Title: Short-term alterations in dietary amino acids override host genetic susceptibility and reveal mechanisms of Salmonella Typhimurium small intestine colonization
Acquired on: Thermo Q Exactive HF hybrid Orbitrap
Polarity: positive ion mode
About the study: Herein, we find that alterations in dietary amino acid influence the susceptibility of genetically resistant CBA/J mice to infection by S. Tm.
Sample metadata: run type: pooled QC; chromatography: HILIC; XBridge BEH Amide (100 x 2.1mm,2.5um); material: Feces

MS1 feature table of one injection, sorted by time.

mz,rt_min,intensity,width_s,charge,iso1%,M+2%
125.986,11.96,7.9e5,2,-,-,-
74.096,11.98,2.5e6,6,-,-,-
118.086,11.98,8.3e5,5,-,-,-
162.076,11.98,5.5e5,8,-,-,-
118.086,12.00,8.2e5,3,-,-,-
162.076,12.00,5.4e5,3,-,-,-
125.986,12.01,7.7e5,2,-,-,-
125.986,12.08,7.4e5,2,-,-,-
125.986,12.11,7.3e5,6,-,-,-
146.165,12.11,7.2e5,14,-,-,-
633.271,12.13,2.6e6,6,1,27,-
118.086,12.13,8.4e5,11,-,-,-
74.096,12.14,2.6e6,6,-,-,-
162.076,12.15,5.7e5,18,-,-,-
74.096,12.20,2.4e6,2,-,-,-
125.986,12.22,6.6e5,1,-,-,-
74.096,12.22,2.3e6,1,-,-,-
74.096,12.25,2.4e6,4,-,-,-
118.086,12.25,7.7e5,1,-,-,-
125.986,12.27,6.3e5,2,-,-,-
74.096,12.28,2.2e6,1,-,-,-
74.096,12.29,2.4e6,1,-,-,-
125.986,12.30,6.1e5,3,-,-,-
74.096,12.32,2.5e6,3,-,-,-
118.086,12.34,8.5e5,8,-,-,-
125.986,12.34,5.9e5,6,-,-,-
146.165,12.36,5.5e5,17,-,-,-
918.329,12.37,8.8e5,5,2,75,-
74.096,12.39,2.5e6,2,-,-,-
118.086,12.40,8.2e5,2,-,-,-
74.096,12.41,2.3e6,2,-,-,-
118.086,12.43,8.6e5,6,-,-,-
125.986,12.45,5.8e5,2,-,-,-
74.096,12.46,2.4e6,1,-,-,-
125.986,12.49,5.9e5,4,-,-,-
74.096,12.57,2.5e6,1,-,-,-
118.086,12.57,8.8e5,5,-,-,-
162.076,12.57,6.1e5,15,-,-,-
999.857,12.59,2.6e6,5,1,24,3
999.356,12.60,3.3e6,5,1,45,7
